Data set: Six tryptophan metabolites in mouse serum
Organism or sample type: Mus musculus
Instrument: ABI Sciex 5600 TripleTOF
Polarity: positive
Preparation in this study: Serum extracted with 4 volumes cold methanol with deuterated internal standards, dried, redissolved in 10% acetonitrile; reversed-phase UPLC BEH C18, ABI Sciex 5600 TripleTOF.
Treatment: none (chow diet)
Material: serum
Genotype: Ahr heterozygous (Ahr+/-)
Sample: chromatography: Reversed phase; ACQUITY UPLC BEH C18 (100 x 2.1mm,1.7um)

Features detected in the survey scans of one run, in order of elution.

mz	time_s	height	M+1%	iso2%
974.0232	588	3.4e2	-	-
974.2466	588	2.8e2	-	-
974.1355	588	2.7e2	-	-
412.2349	588	2.1e2	-	-
253.1402	588	7.9e1	-	-
931.6642	591	3.9e2	-	-
847.2403	591	2.4e2	-	-
847.5176	591	2.4e2	-	-
209.1162	591	1.2e2	-	-
157.1216	596	2.6e2	-	-
389.2508	596	2.3e2	-	-
84.9944	596	8.8e1	-	-
639.3890	598	5.6e2	51	-
331.1941	598	1.7e2	-	-
143.9589	598	1.0e2	-	-
156.9653	598	6.7e1	-	-
369.1526	601	3.6e2	-	-
434.2464	601	1.8e2	-	-
124.0859	601	1.1e2	-	-
62.8657	601	1.1e2	-	-
53.8447	601	8.5e1	-	-
69.9932	601	8.1e1	-	-
108.0804	601	8.0e1	-	-
115.9628	601	5.7e1	-	-
971.8076	606	7.5e2	-	-
425.1681	606	4.8e2	-	-
978.2498	606	4.0e2	-	-
875.3267	606	3.7e2	-	-
977.7949	606	2.0e2	-	-
846.0645	609	9.9e2	-	-
929.9670	609	9.4e2	-	-
930.7690	609	8.0e2	-	-
875.0276	609	4.2e2	-	-
932.3684	609	3.7e2	-	-
874.9283	609	2.1e2	-	-
55.0096	609	1.4e2	-	-
950.1291	611	6.2e2	-	-
950.4699	611	3.6e2	-	-
934.5662	611	2.9e2	-	-
223.1302	614	4.0e2	-	-
990.8062	614	2.1e2	-	-
255.1584	614	1.7e2	-	-
273.1685	617	5.0e2	-	-
934.4629	617	3.9e2	-	-
981.7879	617	3.4e2	-	-
990.5872	617	3.0e2	-	-
375.2164	617	2.8e2	-	-
83.9966	617	2.3e2	-	-
849.5135	617	2.2e2	-	-
275.1252	619	6.4e2	-	-
976.3686	619	5.3e2	-	-
988.1639	622	2.6e2	-	-
397.2304	622	2.5e2	-	-
993.2530	622	2.1e2	-	-
321.1668	622	2.0e2	-	-
967.3832	624	8.2e2	-	-
988.0335	624	6.6e2	-	-
873.1218	624	5.0e2	-	-
977.6889	624	4.7e2	111	-
989.1462	624	3.9e2	-	-
984.9072	624	3.6e2	-	-
978.6863	624	3.5e2	124	-
978.1371	624	3.4e2	-	-
236.1621	624	3.2e2	-	-
990.6981	624	2.8e2	125	-
335.1257	624	2.4e2	-	-
873.2269	627	9.9e2	-	-
873.9279	627	9.8e2	-	-
975.4747	627	9.3e2	-	-
875.8228	627	6.9e2	-	-
978.5729	627	6.3e2	-	-
976.1281	627	6.0e2	230	-
978.9093	627	5.5e2	-	-
876.0253	627	5.4e2	-	-
960.6941	627	5.4e2	-	-
975.6901	627	5.4e2	172	-
980.3546	627	4.5e2	-	-
967.7188	627	4.4e2	-	-
983.1304	627	3.9e2	-	-
981.0249	627	3.7e2	-	-
985.3605	627	3.5e2	-	-
980.9103	627	3.4e2	-	-
880.9202	627	3.0e2	-	-
979.7943	627	2.8e2	-	-
984.0261	627	2.6e2	-	-
877.9238	627	2.5e2	-	-
879.1217	627	2.4e2	-	-
983.0126	627	2.2e2	-	-
984.5900	627	2.1e2	-	-
994.9144	627	2.1e2	-	-
229.1435	629	6.7e2	-	-
966.3572	629	6.0e2	-	-
414.0956	629	2.8e2	-	-
207.1357	629	1.5e2	-	-
966.5727	632	3.4e2	-	-
992.3543	632	2.1e2	-	-
874.0289	635	9.5e2	-	-
973.3602	635	9.5e2	105	-
973.5821	635	8.5e2	-	-
977.4672	635	6.1e2	-	-
975.8074	635	5.3e2	-	-
971.9106	635	5.0e2	-	-
876.3255	635	4.7e2	-	-
979.5760	635	4.6e2	-	-
969.5822	635	4.3e2	-	-
979.3567	635	4.2e2	-	-
991.1301	635	3.7e2	-	-
966.8083	635	3.6e2	-	-
877.6204	635	3.1e2	-	-
979.6874	635	3.0e2	-	-
973.7994	637	6.3e2	-	-
977.3538	637	5.1e2	-	-
302.1750	640	7.7e2	-	-
986.6084	640	2.8e2	-	-
349.0903	642	9.2e2	-	-
980.7976	642	4.2e2	-	-
353.1912	642	2.5e2	-	-
980.1447	645	5.8e2	-	-
118.0852	645	3.4e2	-	-
353.2296	650	5.2e2	-	-
277.1405	650	4.1e2	-	-
979.4612	650	1.9e2	-	-
984.3520	653	6.1e2	-	-
538.2760	653	2.9e2	-	-
989.5885	653	2.9e2	-	-
462.2644	653	2.8e2	-	-
977.5781	653	2.8e2	-	-
464.2835	653	2.6e2	-	-
972.2496	653	2.5e2	-	-
986.8060	653	2.2e2	-	-
970.1484	653	1.9e2	-	-
55.0092	653	1.5e2	-	-
972.3706	653	1.3e2	-	-
253.1408	655	8.8e2	-	-
989.8134	655	3.6e2	-	-
984.1389	655	3.2e2	-	-
988.6951	655	2.7e2	-	-
972.0225	655	2.2e2	-	-
427.1894	655	2.2e2	-	-
988.4727	655	1.8e2	-	-
419.1678	655	1.5e2	-	-
480.2743	661	3.1e2	-	-
498.2875	663	4.7e2	-	-
785.4819	663	2.1e2	-	-
829.5074	663	1.4e2	-	-
277.1405	666	6.3e2	-	-
229.1428	666	5.3e2	-	-
357.1894	666	3.9e2	32	-
986.5806	666	2.6e2	-	-
275.1253	666	2.3e2	-	-
420.2548	666	2.1e2	-	-
149.0227	666	2.1e2	-	-
426.2502	666	1.9e2	-	-
999.5778	666	1.8e2	-	-
607.3641	666	1.5e2	-	-
415.2576	666	9.0e1	-	-
365.1939	668	2.1e2	-	-
113.9624	668	1.3e2	-	-
243.1580	671	6.8e2	-	-
428.1132	671	5.9e2	-	-
413.2650	671	2.4e2	-	-
269.1368	671	2.1e2	-	-
433.2423	671	1.7e2	-	-
141.9594	671	1.6e2	-	-
161.0962	671	1.4e2	-	-
381.1884	671	1.3e2	-	-
99.9683	671	9.2e1	-	-
143.9584	671	8.1e1	-	-
427.1600	673	2.6e2	-	-
455.2226	673	2.3e2	-	-
261.1081	673	1.8e2	-	-
309.1666	676	5.0e2	-	-
171.1003	676	2.8e2	-	-
992.3731	676	2.5e2	-	-
369.2237	676	1.4e2	-	-
325.1622	681	6.2e2	-	-
309.2051	684	2.0e2	-	-
473.3260	689	3.7e2	-	-
291.1558	689	2.3e2	-	-
409.1822	689	1.9e2	-	-
514.3052	689	1.3e2	-	-
211.1329	689	1.2e2	-	-
235.1296	689	1.2e2	-	-
90.5067	689	6.2e1	-	-
281.1737	692	2.4e2	-	-
673.2257	692	1.8e2	-	-
998.3701	692	1.4e2	-	-
321.1651	692	1.3e2	-	-
71.9293	692	1.3e2	-	-
122.9635	692	1.3e2	-	-
215.1270	692	1.1e2	-	-
72.9365	692	1.0e2	-	-
158.9606	694	8.3e2	-	-
497.3222	694	7.3e2	-	-
383.2024	694	6.7e2	-	-
552.3274	694	4.0e2	55	-
574.3084	694	3.2e2	-	-
425.1657	694	2.1e2	-	-
275.1238	694	1.6e2	-	-
331.2122	694	1.4e2	-	-
190.9327	694	1.4e2	-	-
128.9507	694	1.3e2	-	-
268.1881	697	3.2e2	-	-
211.1696	699	2.3e2	-	-
343.2087	699	1.2e2	-	-
342.1133	702	6.8e2	-	-
158.1530	702	5.6e2	-	-
185.1149	702	3.0e2	-	-
229.1427	705	8.3e2	-	-
411.2426	710	3.0e2	-	-
433.2590	710	2.4e2	-	-
335.1242	710	2.2e2	-	-
970.4741	710	2.1e2	-	-
279.1561	712	6.3e2	-	-
477.2816	712	3.9e2	-	-
355.2080	712	2.9e2	-	-
305.1692	712	2.5e2	-	-
269.1368	712	1.0e2	-	-
439.3186	715	7.1e2	-	-
499.2945	715	5.8e2	-	-
970.3632	715	2.5e2	-	-
622.3089	715	2.2e2	-	-
474.8076	715	2.2e2	-	-
195.1014	715	1.6e2	-	-
193.1578	715	1.5e2	-	-
321.1323	715	1.1e2	-	-
443.2627	718	8.6e2	-	-
267.1555	718	6.6e2	-	-
239.1634	718	3.9e2	-	-
462.2718	718	2.2e2	-	-
407.2438	720	4.0e2	-	-
345.2038	720	3.6e2	-	-
221.1532	720	3.2e2	-	-
598.3078	720	3.1e2	-	-
999.7152	720	2.7e2	-	-
437.2271	720	2.6e2	-	-
488.3047	720	2.2e2	-	-
572.2922	723	2.5e2	-	-
995.2785	723	2.0e2	-	-
375.2107	723	1.8e2	-	-
377.2289	725	3.4e2	-	-
219.1360	725	1.2e2	-	-
150.1277	725	1.1e2	-	-
366.1407	728	3.5e2	-	-
351.2138	728	2.7e2	-	-
355.2597	728	2.0e2	-	-
61.0392	728	1.5e2	-	-
383.2040	730	5.2e2	-	-
375.1524	730	3.2e2	-	-
291.1570	730	2.6e2	-	-
455.2249	733	5.6e2	-	-
423.1979	733	5.5e2	-	-
245.0781	736	9.0e2	-	-
149.0227	736	4.1e2	-	-
365.1926	736	2.9e2	-	-
213.1478	738	3.0e2	-	-
392.2298	738	2.8e2	-	-
485.2338	741	9.2e2	-	-
600.3291	741	6.5e2	33	-
440.2652	741	5.6e2	-	-
484.2917	741	4.1e2	-	-
506.3061	741	4.0e2	-	-
480.2787	741	4.0e2	-	-
621.2998	741	3.9e2	-	-
462.2786	741	3.9e2	-	-
548.3531	741	3.3e2	-	-
381.2240	741	2.6e2	-	-
503.8253	741	2.4e2	-	-
235.1302	741	1.5e2	-	-
550.3325	743	5.2e2	-	-
594.3541	743	3.4e2	-	-
539.3420	743	2.5e2	-	-
347.1805	746	6.9e2	-	-
238.1497	746	3.1e2	-	-
320.1643	746	3.1e2	-	-
520.3303	746	2.8e2	-	-
221.1525	746	2.7e2	-	-
465.2850	746	2.6e2	-	-
369.2229	746	2.4e2	-	-
568.3362	746	2.0e2	-	-
388.1828	746	1.1e2	-	-
432.2371	749	6.7e2	-	-
469.2409	749	6.4e2	-	-
603.2907	749	6.1e2	-	-
271.1905	749	5.9e2	-	-
457.3301	749	4.7e2	-	-
395.2366	749	3.7e2	-	-
373.2205	749	3.3e2	-	-
331.1863	749	2.9e2	-	-
140.0676	749	2.9e2	-	-
90.5067	749	1.7e2	-	-
377.2290	751	3.9e2	-	-
293.1716	751	3.7e2	-	-
343.2096	751	8.8e1	-	-
353.2294	754	5.8e2	-	-
307.2625	754	3.0e2	-	-
546.3480	754	2.1e2	-	-
115.9634	754	1.4e2	-	-
397.2188	756	7.5e2	-	-
327.2158	759	5.8e2	-	-
513.3117	759	5.0e2	-	-
623.3772	759	3.8e2	-	-
557.3338	759	3.4e2	-	-
469.2873	759	3.3e2	-	-
389.2488	759	3.0e2	-	-
495.3117	759	2.4e2	-	-
341.2314	759	2.2e2	-	-
353.1568	762	7.1e2	35	-
455.3140	762	5.5e2	-	-
411.2351	762	5.4e2	-	-
398.1862	762	4.9e2	-	-
195.1366	762	4.6e2	-	-
436.2537	762	3.9e2	-	-
488.8222	762	3.6e2	-	-
349.1990	762	3.6e2	-	-
305.1717	762	3.3e2	-	-
323.2190	762	2.1e2	-	-
85.9403	762	1.8e2	-	-
195.1012	762	1.8e2	-	-
56.0113	762	1.3e2	-	-
337.1989	764	3.7e2	-	-
375.2098	764	3.1e2	-	-
279.1585	764	2.6e2	-	-
510.3158	764	2.1e2	-	-
275.1614	764	2.0e2	-	-
317.1735	764	1.6e2	-	-
99.9686	764	1.1e2	-	-
223.1692	767	4.6e2	-	-
235.1687	767	4.3e2	-	-
171.1000	767	4.3e2	-	-
489.3153	767	3.4e2	-	-
197.1532	767	2.4e2	-	-
53.0133	767	1.4e2	-	-
313.1414	767	1.3e2	-	-
447.3069	769	7.7e2	-	-
449.3229	769	3.4e2	-	-
379.2428	772	8.5e2	-	-
652.3983	772	2.4e2	-	-
536.3326	777	9.2e2	33	-
265.1775	777	7.8e2	-	-
122.0957	777	6.7e2	-	-
225.1842	777	4.3e2	-	-
433.3296	777	3.5e2	-	-
487.3047	777	3.4e2	-	-
395.2387	777	3.3e2	-	-
333.2040	777	2.5e2	-	-
78.9989	777	1.7e2	-	-
307.1879	780	6.7e2	-	-
443.2659	780	6.6e2	-	-
351.2142	780	5.7e2	-	-
339.1796	780	5.1e2	-	-
373.2728	780	4.8e2	-	-
837.6148	780	3.4e2	-	-
464.2826	780	3.4e2	-	-
359.2163	780	3.3e2	-	-
497.2723	780	3.1e2	-	-
226.1804	780	3.0e2	-	-
162.0756	780	2.2e2	-	-
90.5065	780	1.8e2	-	-
297.2439	785	7.3e2	-	-
279.2315	785	7.1e2	-	-
517.1364	785	6.0e2	-	-
277.1788	785	2.3e2	-	-
209.1173	787	9.4e2	-	-
798.6296	787	6.1e2	-	-
837.6706	787	4.8e2	-	-
251.1623	787	4.5e2	-	-
380.2510	787	4.3e2	-	-
827.6265	787	4.1e2	-	-
179.1433	787	3.4e2	-	-
335.1246	787	3.4e2	-	-
211.1330	787	3.0e2	-	-
311.2189	787	2.8e2	-	-
410.2632	787	2.8e2	-	-
108.0802	787	2.2e2	-	-
934.5134	790	9.6e2	-	-
60.0441	790	2.8e2	-	-
627.5326	790	2.8e2	-	-
320.1643	790	2.4e2	-	-
97.9995	790	1.9e2	-	-
335.2193	793	8.5e2	-	-
771.6054	793	6.7e2	-	-
651.4250	793	6.2e2	-	-
686.8962	793	5.9e2	-	-
339.2514	793	5.5e2	-	-
494.3179	793	5.4e2	-	-
779.5458	793	5.3e2	-	-
583.8810	793	4.0e2	-	-
100.9563	793	3.8e2	-	-
436.2633	793	3.8e2	-	-
643.2828	793	3.8e2	-	-
84.9940	793	3.8e2	-	-
447.2728	793	3.7e2	-	-
143.9583	793	3.6e2	-	-
408.3458	793	3.4e2	-	-
395.2437	793	3.1e2	-	-
365.2284	795	3.7e2	-	-
357.2031	795	3.1e2	-	-
295.2256	795	3.0e2	-	-
399.2588	795	2.6e2	-	-
